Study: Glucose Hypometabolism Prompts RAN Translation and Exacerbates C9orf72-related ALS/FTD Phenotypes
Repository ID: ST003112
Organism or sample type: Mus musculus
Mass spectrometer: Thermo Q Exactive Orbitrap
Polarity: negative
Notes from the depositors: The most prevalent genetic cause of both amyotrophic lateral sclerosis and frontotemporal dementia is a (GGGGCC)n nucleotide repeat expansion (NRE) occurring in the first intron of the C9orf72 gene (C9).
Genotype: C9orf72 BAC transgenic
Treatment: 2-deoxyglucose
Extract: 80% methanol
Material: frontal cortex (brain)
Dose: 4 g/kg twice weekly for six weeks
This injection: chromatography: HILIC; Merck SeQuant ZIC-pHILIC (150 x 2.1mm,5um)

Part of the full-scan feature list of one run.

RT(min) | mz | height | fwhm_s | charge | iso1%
8.33 | 308.081 | 2.9e5 | 13 | 1 | 13
8.33 | 303.060 | 1.8e5 | 11 | 1 | 12
8.33 | 89.001 | 1.6e5 | 4 | - | -
8.33 | 325.042 | 1.3e5 | 11 | - | -
8.33 | 686.142 | 9.1e4 | 15 | - | -
8.33 | 280.104 | 8.3e4 | 10 | - | -
8.33 | 223.138 | 8.3e4 | 13 | - | -
8.33 | 287.008 | 7.7e4 | 10 | - | -
8.33 | 383.047 | 7.2e4 | 29 | - | -
8.33 | 159.030 | 5.9e4 | 17 | - | -
8.33 | 332.132 | 4.5e4 | 13 | - | -
8.33 | 343.053 | 4.3e4 | 12 | - | -
8.33 | 119.069 | 2.8e4 | 16 | - | -
8.33 | 158.989 | 2.6e4 | 13 | - | -
8.36 | 89.003 | 3.4e5 | 9 | - | -
8.36 | 304.036 | 2.9e5 | 9 | - | -
8.36 | 344.029 | 1.1e5 | 10 | - | -
8.36 | 357.089 | 5.7e4 | 13 | - | -
8.36 | 108.020 | 5.0e4 | 13 | - | -
8.36 | 102.028 | 4.5e4 | 28 | - | -
8.36 | 243.124 | 4.3e4 | 10 | - | -
8.36 | 137.987 | 3.7e4 | 19 | - | -
8.36 | 128.042 | 3.5e4 | 15 | - | -
8.36 | 271.105 | 3.3e4 | 24 | - | -
8.36 | 325.967 | 3.3e4 | 6 | - | -
8.36 | 133.051 | 2.9e4 | 9 | - | -
8.38 | 322.114 | 1.8e5 | 13 | - | -
8.38 | 319.078 | 1.3e5 | 11 | - | -
8.38 | 119.038 | 6.9e4 | 22 | - | -
8.38 | 176.056 | 5.7e4 | 12 | - | -
8.38 | 286.024 | 3.3e4 | 10 | - | -
8.38 | 88.012 | 3.0e4 | 65 | - | -
8.38 | 279.060 | 2.8e4 | 7 | - | -
8.38 | 169.050 | 2.7e4 | 19 | - | -
8.38 | 194.906 | 2.6e4 | 11 | - | -
8.40 | 302.000 | 3.2e5 | 11 | 1 | 8
8.40 | 210.038 | 1.1e5 | 12 | - | -
8.40 | 149.045 | 8.3e4 | 26 | - | -
8.40 | 349.125 | 6.7e4 | 12 | - | -
8.40 | 321.051 | 4.6e4 | 7 | - | -
8.40 | 551.240 | 4.5e4 | 12 | - | -
8.40 | 210.931 | 3.8e4 | 11 | - | -
8.40 | 129.032 | 3.4e4 | 12 | - | -
8.40 | 391.020 | 3.0e4 | 12 | - | -
8.42 | 169.018 | 3.5e5 | 9 | - | -
8.42 | 174.992 | 1.7e5 | 91 | - | -
8.42 | 375.116 | 7.9e4 | 15 | - | -
8.42 | 489.179 | 7.1e4 | 11 | - | -
8.42 | 147.946 | 5.7e4 | 30 | - | -
8.42 | 118.918 | 5.5e4 | 16 | - | -
8.42 | 376.091 | 4.4e4 | 10 | - | -
8.42 | 119.039 | 4.4e4 | 24 | - | -
8.42 | 120.035 | 4.2e4 | 33 | - | -
8.42 | 499.188 | 3.7e4 | 7 | - | -
8.42 | 119.030 | 3.5e4 | 7 | - | -
8.42 | 173.045 | 3.2e4 | 11 | - | -
8.42 | 129.092 | 2.6e4 | 13 | - | -
8.44 | 383.131 | 5.1e4 | 11 | - | -
8.44 | 139.051 | 4.7e4 | 32 | - | -
8.44 | 182.046 | 3.2e4 | 15 | - | -
8.44 | 158.127 | 2.9e4 | 22 | - | -
8.46 | 476.197 | 7.6e4 | 9 | - | -
8.46 | 287.122 | 6.9e4 | 9 | - | -
8.46 | 215.994 | 6.2e4 | 17 | - | -
8.46 | 437.186 | 3.1e4 | 11 | - | -
8.46 | 187.109 | 3.0e4 | 10 | - | -
8.48 | 347.154 | 2.4e5 | 11 | - | -
8.48 | 347.037 | 1.4e5 | 7 | - | -
8.48 | 114.936 | 1.2e5 | 125 | - | -
8.48 | 307.043 | 1.1e5 | 7 | - | -
8.48 | 305.085 | 4.8e4 | 13 | - | -
8.48 | 429.158 | 3.7e4 | 6 | - | -
8.50 | 225.007 | 2.3e5 | 10 | - | -
8.50 | 382.085 | 9.4e4 | 7 | - | -
8.50 | 313.931 | 8.9e4 | 9 | - | -
8.50 | 379.099 | 3.6e4 | 11 | - | -
8.50 | 323.037 | 3.0e4 | 7 | - | -
8.52 | 410.150 | 1.5e5 | 9 | - | -
8.52 | 213.013 | 5.2e4 | 13 | - | -
8.52 | 218.140 | 4.6e4 | 10 | - | -
8.52 | 127.897 | 3.6e4 | 42 | - | -
8.54 | 123.902 | 1.9e5 | 123 | - | -
8.54 | 302.122 | 5.3e4 | 10 | - | -
8.54 | 131.010 | 4.9e4 | 10 | - | -
8.54 | 250.130 | 3.2e4 | 9 | - | -
8.56 | 319.089 | 5.7e4 | 15 | - | -
8.56 | 393.160 | 4.6e4 | 10 | - | -
8.56 | 99.045 | 2.6e4 | 60 | - | -
8.56 | 268.079 | 2.6e4 | 11 | - | -
8.56 | 109.029 | 2.6e4 | 47 | - | -
8.58 | 206.103 | 3.2e5 | 10 | - | -
8.58 | 281.108 | 1.6e5 | 6 | - | -
8.58 | 347.025 | 8.7e4 | 6 | - | -
8.58 | 189.088 | 8.3e4 | 24 | - | -
8.58 | 220.083 | 6.5e4 | 11 | - | -
8.58 | 455.158 | 5.0e4 | 13 | - | -
8.58 | 209.067 | 4.2e4 | 25 | - | -
8.58 | 279.095 | 3.2e4 | 7 | - | -
8.58 | 204.124 | 3.1e4 | 9 | - | -
8.60 | 228.084 | 2.4e5 | 6 | - | -
